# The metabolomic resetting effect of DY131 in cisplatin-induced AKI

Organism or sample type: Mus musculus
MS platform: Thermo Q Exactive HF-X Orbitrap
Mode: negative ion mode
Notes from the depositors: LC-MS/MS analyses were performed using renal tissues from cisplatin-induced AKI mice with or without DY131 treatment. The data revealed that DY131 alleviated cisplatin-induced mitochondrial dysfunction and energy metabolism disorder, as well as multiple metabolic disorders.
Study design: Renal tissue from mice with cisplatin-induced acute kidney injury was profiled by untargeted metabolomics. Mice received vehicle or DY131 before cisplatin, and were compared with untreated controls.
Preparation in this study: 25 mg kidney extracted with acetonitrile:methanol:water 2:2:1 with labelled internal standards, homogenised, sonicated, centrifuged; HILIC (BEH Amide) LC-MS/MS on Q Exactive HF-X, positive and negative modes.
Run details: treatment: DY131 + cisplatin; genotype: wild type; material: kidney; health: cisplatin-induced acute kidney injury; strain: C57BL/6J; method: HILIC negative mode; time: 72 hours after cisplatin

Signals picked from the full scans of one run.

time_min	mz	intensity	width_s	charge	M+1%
0.62	281.248	1.2e8	4	1	19
0.62	327.232	8.9e7	5	1	22
0.62	747.519	5.7e7	3	1	46
0.62	303.232	5.4e7	5	1	21
0.62	817.502	4.1e7	4	1	58
0.62	283.264	4.1e7	4	1	19
0.62	819.516	2.2e7	4	1	48
0.62	253.217	1.7e7	5	1	14
0.62	769.500	1.6e7	3	1	52
0.62	771.515	1.5e7	5	1	48
0.62	773.532	1.5e7	3	1	46
0.62	301.217	1.4e7	4	-	-
0.62	329.248	9.9e6	5	-	-
0.62	745.500	9.7e6	3	1	47
0.62	358.205	8.0e6	4	-	-
0.62	793.500	7.9e6	4	1	47
0.62	227.201	6.3e6	5	1	17
0.62	309.279	5.2e6	4	-	-
0.62	305.248	5.1e6	6	-	-
0.62	777.502	4.8e6	3	-	-
0.62	277.216	4.7e6	4	1	18
0.62	251.201	4.6e6	4	-	-
0.62	307.264	4.5e6	6	-	-
0.62	778.510	4.5e6	3	-	-
0.62	360.220	4.3e6	3	-	-
0.62	721.502	3.6e6	4	1	44
0.62	249.007	3.3e6	4	-	-
0.62	331.263	3.3e6	6	-	-
0.62	356.190	2.4e6	4	-	-
0.62	384.220	1.9e6	4	-	-
0.62	199.169	1.8e6	4	-	-
0.62	269.248	1.7e6	4	-	-
0.62	225.185	1.6e6	4	-	-
0.62	815.486	1.6e6	4	-	-
0.62	241.217	1.3e6	3	-	-
0.62	491.152	8.0e5	3	-	-
0.62	445.149	7.7e5	4	-	-
0.62	443.152	6.2e5	3	-	-
0.64	223.169	1.0e6	4	-	-
0.65	254.981	5.3e7	4	-	-
0.65	850.595	2.5e6	4	-	-
0.67	864.573	3.1e6	4	-	-
0.67	764.523	1.2e6	4	1	42
0.67	788.521	7.0e5	4	1	53
0.67	786.506	3.4e5	4	-	-
0.68	840.577	1.6e6	4	-	-
0.68	762.508	8.4e5	8	1	52
0.68	766.536	8.0e5	4	-	-
0.68	844.605	4.2e5	3	-	-
0.68	112.987	4.0e5	5	-	-
0.73	358.205	6.4e5	4	-	-
0.74	263.023	2.0e6	5	1	12
0.76	253.217	9.7e6	5	-	-
0.76	817.501	4.1e6	5	1	52
0.76	819.516	2.0e6	4	1	38
0.77	255.232	6.7e7	5	1	17
0.77	251.201	3.9e6	4	1	17
0.77	241.217	1.2e6	4	-	-
0.77	133.990	7.0e5	5	-	-
0.77	793.501	5.2e5	4	1	37
0.77	158.951	4.5e5	4	-	-
0.77	351.220	3.1e5	5	-	-
0.79	227.201	9.7e6	4	1	14
0.79	135.944	2.9e6	12	-	-
0.79	225.185	2.0e6	4	-	-
0.79	769.500	1.7e6	4	1	45
0.79	771.515	1.4e6	4	1	52
0.79	95.951	1.1e6	18	-	-
0.79	112.954	1.0e6	13	-	-
0.79	249.185	7.4e5	3	-	-
0.79	233.939	5.0e5	5	-	-
0.79	235.936	3.9e5	5	-	-
0.80	776.496	3.1e6	3	1	46
0.80	223.170	1.8e6	4	-	-
0.80	778.511	1.4e6	3	-	-
0.80	146.023	2.8e5	15	-	-
0.82	199.169	4.1e6	4	1	13
0.82	197.154	1.1e6	4	-	-
0.82	127.998	5.3e5	13	-	-
0.82	126.935	2.6e5	4	-	-
0.83	177.039	2.2e6	4	-	-
0.83	148.039	5.6e5	15	-	-
0.83	83.024	2.6e5	38	-	-
0.85	171.138	1.4e6	4	-	-
0.87	141.016	5.4e5	16	-	-
0.88	155.000	1.3e6	42	-	-
0.88	144.029	5.2e5	8	-	-
0.90	157.122	1.7e6	6	-	-
0.90	265.056	4.7e5	4	-	-
0.91	205.034	2.2e6	6	1	8
0.91	114.018	4.3e5	5	-	-
0.93	293.063	6.4e5	8	-	-
0.93	112.003	3.3e5	12	-	-
0.94	106.040	1.5e6	12	1	6
0.96	143.107	1.6e6	5	-	-
0.96	158.201	5.1e5	5	-	-
0.96	114.935	3.4e5	8	-	-
0.96	101.023	3.1e5	15	-	-
0.96	167.001	2.9e5	5	-	-
0.97	140.985	1.7e6	4	-	-
0.97	358.241	5.5e5	4	1	25
0.99	129.055	2.1e6	6	1	6
1.00	80.916	1.6e7	5	-	-
1.00	78.918	1.2e7	5	-	-
1.00	241.072	3.2e6	5	-	-
1.00	816.577	9.1e5	19	1	60
1.00	769.500	7.3e5	5	1	75
1.00	783.517	5.4e5	6	1	45
1.00	295.227	4.2e5	5	-	-
1.00	797.535	3.9e5	5	-	-
1.00	483.115	3.6e5	7	1	23
1.00	795.514	2.5e5	4	-	-
1.02	121.039	3.2e6	5	1	7
1.02	773.531	2.5e6	4	1	55
1.02	738.508	8.4e5	7	1	47
1.02	771.514	7.7e5	4	-	-
1.02	181.061	5.7e5	5	-	-
1.02	222.080	5.0e5	5	-	-
1.02	101.060	3.2e5	11	-	-
1.02	244.137	3.0e5	6	-	-
1.02	293.175	2.6e5	4	-	-
1.03	747.520	7.9e6	5	1	45
1.03	745.500	1.3e6	5	-	-
1.03	145.013	8.7e5	8	-	-
1.03	116.927	4.6e5	30	-	-
1.05	115.002	3.8e5	6	-	-
1.06	210.007	6.9e5	6	1	6
1.06	242.049	5.6e5	10	-	-
1.06	876.609	4.0e5	19	1	58
1.06	721.502	3.5e5	7	-	-
1.06	209.066	2.7e5	4	-	-
1.08	850.594	1.4e6	52	-	-
1.08	892.608	2.6e5	21	1	57
1.12	851.600	7.7e5	23	1	33
1.12	141.016	5.2e5	5	-	-
1.12	124.970	2.8e5	20	-	-
1.14	243.044	4.9e5	16	-	-
1.14	207.050	4.3e5	7	-	-
1.15	868.605	3.9e5	24	1	54
1.15	114.935	3.9e5	29	-	-
1.15	222.914	2.9e5	17	-	-
1.17	112.987	5.7e5	16	-	-
1.18	122.975	7.0e6	54	-	-
1.18	109.039	1.2e6	18	-	-
1.18	115.075	1.2e6	9	-	-
1.18	125.034	9.2e5	5	-	-
1.18	208.064	2.9e5	12	-	-
1.20	865.576	8.9e5	72	1	54
1.20	140.985	4.8e5	16	-	-
1.20	101.023	2.9e5	6	-	-
1.20	220.917	2.7e5	16	-	-
1.21	244.046	6.1e5	6	1	11
1.23	117.018	1.3e6	13	-	-
1.23	189.003	7.3e5	12	-	-
1.24	161.008	2.9e5	11	-	-
1.26	171.102	8.0e5	8	1	12
1.26	111.008	4.6e5	19	-	-
1.26	147.029	4.2e5	6	-	-
1.27	287.007	6.4e5	5	-	-
1.32	368.991	3.0e6	8	1	11
1.32	372.985	8.6e5	10	-	-
1.33	88.003	5.0e5	64	-	-
1.36	420.998	4.0e5	5	-	-
1.36	916.582	3.8e5	4	1	48
1.36	422.994	3.8e5	6	-	-
1.36	196.010	3.4e5	11	-	-
1.36	124.970	3.2e5	27	-	-
1.36	902.603	2.5e5	5	1	51
1.38	111.019	9.2e7	7	1	5
1.38	110.697	2.7e5	5	-	-
1.44	163.017	2.7e5	9	-	-
1.47	141.016	4.1e5	7	-	-
1.48	166.050	2.5e5	10	-	-
1.50	194.049	3.4e5	12	1	9
1.50	142.013	3.1e5	9	-	-
1.54	134.046	2.7e6	11	-	-
1.54	248.078	4.4e5	9	1	11
1.59	356.103	3.3e5	11	-	-
1.60	131.994	2.9e5	43	-	-
1.62	129.018	2.9e6	10	1	5
1.62	788.521	1.4e6	9	1	54
1.62	173.008	1.4e6	9	1	8
1.62	206.012	1.2e6	13	-	-
1.62	241.082	1.0e6	9	1	15
1.62	748.525	9.3e5	9	1	48
1.62	175.983	7.8e5	38	-	-
1.62	101.023	7.3e5	14	-	-
1.62	301.103	3.5e5	8	-	-
1.62	175.024	3.3e5	8	-	-
1.62	112.022	3.1e5	6	-	-
1.62	140.985	3.1e5	8	-	-
1.63	764.523	3.0e6	9	1	44
1.63	766.536	2.7e6	9	1	50
1.63	722.512	1.8e6	9	1	45
1.63	555.273	1.8e6	33	1	33
1.63	746.512	1.7e6	9	1	43
1.63	738.508	1.7e6	9	1	44
1.63	762.507	1.5e6	9	1	52
1.63	772.528	1.4e6	9	1	52
1.63	142.997	1.2e6	9	-	-
1.63	255.232	1.1e6	8	1	19
1.63	233.029	9.9e5	9	1	10
1.63	99.007	9.8e5	12	-	-
1.63	279.232	7.5e5	8	1	17
1.63	770.513	7.2e5	8	1	56
1.63	281.248	6.4e5	8	1	17
1.63	145.013	6.3e5	10	-	-
1.63	786.506	5.2e5	7	1	49
1.63	750.541	5.1e5	9	1	48
1.63	177.039	4.7e5	21	-	-
1.63	283.264	4.5e5	9	1	20
1.63	131.034	4.1e5	18	-	-
1.63	128.034	2.5e5	15	-	-
1.65	113.023	1.3e6	27	-	-
1.65	87.007	1.1e6	33	-	-
1.65	85.028	4.2e5	19	-	-
1.65	327.232	3.1e5	8	1	25
1.68	151.060	7.3e5	7	-	-
1.71	135.970	2.0e6	118	-	-
1.71	157.086	4.4e5	6	-	-
1.71	75.007	3.9e5	13	-	-
1.72	103.002	1.3e6	12	-	-
1.88	227.067	1.1e6	8	1	10
1.91	287.088	3.3e5	8	-	-
1.97	205.028	3.3e6	39	-	-
2.03	242.175	2.6e5	10	1	18
2.04	842.589	5.4e5	47	-	-
2.06	841.579	5.2e5	77	-	-
2.09	94.980	2.2e6	11	-	-
2.09	239.016	9.9e5	10	1	6
2.09	121.028	9.2e5	15	1	8
2.09	507.271	4.8e5	42	-	-
2.18	208.027	1.1e6	10	1	6
2.21	844.608	4.4e5	44	-	-
2.21	97.003	2.5e5	10	-	-
2.22	140.009	8.1e5	9	-	-
2.22	183.015	3.0e5	13	-	-
2.22	112.014	2.6e5	10	-	-
2.22	204.069	2.4e5	21	-	-
2.25	137.985	2.6e6	17	-	-
2.28	102.018	6.9e5	38	-	-
2.28	188.019	2.5e5	19	-	-
2.30	87.007	1.8e7	14	1	4
2.31	190.035	7.8e5	38	-	-
2.37	131.070	2.3e6	16	1	6
2.37	177.039	5.8e5	22	-	-
2.39	817.580	8.9e5	32	-	-
2.42	818.591	7.9e5	32	1	44
2.43	816.577	1.7e6	33	-	-
2.43	210.043	5.8e5	10	1	6
2.43	159.029	4.1e5	29	-	-
2.53	792.577	7.9e5	20	1	54
2.53	137.939	4.3e5	31	-	-
2.57	141.016	8.4e5	53	-	-
2.59	300.039	9.4e5	11	1	9
2.59	165.004	5.6e5	7	-	-
2.59	114.935	2.7e5	82	-	-
2.60	197.031	1.6e7	6	1	6
2.60	113.023	8.4e5	12	-	-
2.60	154.025	4.3e5	6	-	-
2.60	765.505	2.6e5	10	-	-
2.62	149.044	3.7e6	10	1	5
2.62	89.023	1.6e6	13	1	4
2.63	209.066	2.6e6	9	1	8
2.63	131.034	8.5e5	7	-	-
2.65	124.990	4.0e7	6	1	2
2.65	94.980	1.5e6	8	-	-
2.65	79.956	5.1e5	10	-	-
2.65	106.980	4.0e5	6	-	-
2.65	783.517	2.5e5	17	-	-
2.66	874.595	8.7e5	7	1	65
2.68	872.582	3.3e5	5	1	53
2.68	912.576	2.6e5	6	1	69
2.69	555.273	6.5e6	8	1	31
2.71	772.527	4.0e6	5	1	48
2.71	770.514	1.9e6	5	1	50
2.71	876.609	1.4e6	6	1	55
2.71	848.581	3.9e5	6	1	46
2.71	531.271	3.9e5	9	-	-
2.72	748.526	1.8e6	6	1	48
2.72	750.541	1.1e6	5	1	45
2.72	892.608	9.8e5	5	1	49
2.72	824.582	5.1e5	5	1	50
2.74	117.055	1.3e7	12	1	6
2.74	746.512	4.3e6	4	1	45
2.74	890.590	6.7e5	6	1	49
2.74	888.577	5.7e5	7	1	55
2.75	722.512	4.4e6	5	1	41
2.75	850.594	4.4e6	6	1	55
2.75	868.605	1.4e6	6	1	50
2.77	864.572	6.0e6	6	1	54
2.77	509.289	8.6e5	9	1	24
2.78	788.521	3.1e6	5	1	51
2.78	826.594	5.2e5	7	1	46
2.80	764.523	7.3e6	5	1	46
2.80	840.577	4.1e6	5	1	49
2.80	786.509	1.0e6	4	1	47
2.80	206.049	2.8e5	10	-	-
2.81	766.540	7.1e6	4	1	48
2.81	507.271	1.8e6	11	1	27
2.83	762.507	4.0e6	4	1	44
2.83	842.589	2.4e6	4	1	42
2.83	844.608	2.0e6	5	1	52
2.83	698.511	3.4e5	5	1	45
2.83	700.527	3.0e5	7	-	-
2.83	760.490	2.8e5	4	-	-
2.84	738.508	6.8e6	4	1	45
2.84	736.493	8.8e5	4	-	-
2.86	816.577	8.7e6	4	1	49
2.86	802.594	4.4e5	4	1	52
2.87	742.538	8.6e5	5	1	45
2.89	984.591	4.1e5	4	-	-
2.89	790.559	3.9e5	4	1	49
2.89	135.049	3.4e5	7	-	-
2.89	982.579	3.0e5	5	1	71
2.90	792.577	3.0e6	4	1	51
2.90	328.078	1.4e6	6	1	14
2.90	361.124	1.4e6	5	1	18
2.90	1000.621	6.3e5	5	1	51
2.90	1002.637	3.5e5	4	1	43
2.91	303.083	9.3e6	6	1	11
2.91	111.019	7.1e6	7	1	6
2.91	714.506	1.0e6	4	1	47
2.91	976.622	7.1e5	5	1	51
2.91	211.108	5.9e5	18	-	-
2.91	958.578	5.7e5	4	1	48
2.91	331.077	4.5e5	6	-	-
2.91	94.029	4.0e5	6	-	-
2.93	243.062	1.2e8	6	1	9
2.93	487.130	1.2e7	4	1	19
2.93	110.024	9.3e6	6	-	-
2.93	200.056	4.1e6	6	-	-
2.93	306.057	3.7e6	5	1	8
2.93	152.034	2.6e6	6	-	-
2.93	140.034	2.2e6	6	-	-
2.93	122.023	1.2e6	5	-	-
2.93	82.029	7.0e5	7	-	-
2.93	153.029	4.5e5	6	-	-
2.93	124.039	3.8e5	6	-	-
2.93	182.045	3.5e5	6	-	-
2.93	108.044	2.8e5	6	-	-
2.94	555.273	9.6e5	4	-	-
2.94	509.113	3.6e5	4	-	-
2.94	417.078	3.1e5	6	-	-
2.96	217.002	1.8e6	9	1	8
2.96	119.034	1.4e6	82	-	-
2.96	723.478	7.1e5	7	2	106
2.96	325.065	5.2e5	6	-	-
2.96	180.999	5.1e5	12	-	-
2.97	201.024	3.9e5	9	-	-
2.97	178.017	3.8e5	13	-	-
2.97	511.303	3.5e5	4	-	-
2.99	279.039	1.9e7	6	1	10
2.99	149.995	4.3e5	14	-	-
2.99	190.053	2.6e5	12	-	-
3.00	192.958	3.2e5	5	-	-
3.02	483.273	7.9e5	4	1	22
3.04	337.123	7.0e5	5	-	-
3.04	162.022	4.5e5	9	-	-
3.04	768.529	3.5e5	5	1	51
3.04	112.050	3.3e5	6	-	-
3.05	226.012	1.0e6	11	-	-
3.05	134.600	4.5e5	5	-	-
3.07	326.110	8.4e5	7	-	-
3.07	266.089	4.7e5	8	-	-
3.07	402.127	2.6e5	4	-	-
3.07	244.931	2.5e5	4	-	-
3.08	135.030	2.0e8	7	1	5
3.08	92.024	5.5e6	7	-	-
3.09	171.007	1.9e7	6	1	6
3.09	152.001	6.9e6	9	1	3
3.11	302.066	7.4e7	6	1	11
3.11	166.017	4.2e6	13	-	-
3.11	226.996	2.2e6	16	-	-
3.11	94.924	1.1e6	13	-	-
3.11	270.170	5.7e5	4	-	-
3.12	134.046	1.2e7	24	-	-
3.12	213.016	2.6e6	12	-	-
3.12	229.047	2.3e6	4	-	-
3.12	92.927	1.7e6	13	-	-
3.12	144.869	1.0e6	13	-	-
3.12	231.045	9.5e5	5	-	-
3.12	215.013	9.2e5	11	-	-
3.12	108.901	6.1e5	13	-	-
3.12	110.898	4.6e5	13	-	-
3.12	208.985	4.3e5	15	-	-
3.12	329.085	4.3e5	8	-	-
3.12	148.863	3.2e5	13	-	-
3.12	130.888	3.1e5	7	-	-
3.12	198.016	2.9e5	13	-	-
3.12	272.186	2.8e5	5	-	-
3.14	170.023	1.3e6	12	-	-
3.14	146.866	1.1e6	12	-	-
3.14	142.997	9.1e5	17	-	-
3.14	103.002	2.6e5	14	-	-
3.14	339.115	2.4e5	5	-	-
3.14	128.891	2.4e5	12	-	-
3.17	193.978	2.5e5	5	-	-
3.18	140.975	4.8e5	4	-	-
3.18	87.971	2.5e5	5	-	-
